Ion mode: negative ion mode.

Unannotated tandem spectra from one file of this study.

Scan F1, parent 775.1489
132.868:28 134.867:19 206.973:100 289.073:41

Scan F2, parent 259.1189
169.015:100

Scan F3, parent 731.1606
206.973:100 289.073:41 305.072:31

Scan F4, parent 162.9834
134.866:100

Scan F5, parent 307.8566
134.866:29 169.014:20 190.932:26 206.974:100 289.070:32

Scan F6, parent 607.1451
134.866:29 162.983:15 206.974:100

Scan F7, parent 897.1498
134.866:100 162.983:51

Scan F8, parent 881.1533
169.015:69 190.930:100

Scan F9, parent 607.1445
134.868:27 206.973:100

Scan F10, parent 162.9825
134.866:100

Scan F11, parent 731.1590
134.867:36 162.981:30 289.073:100 441.092:14 731.160:61

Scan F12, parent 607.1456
190.928:34 206.972:100
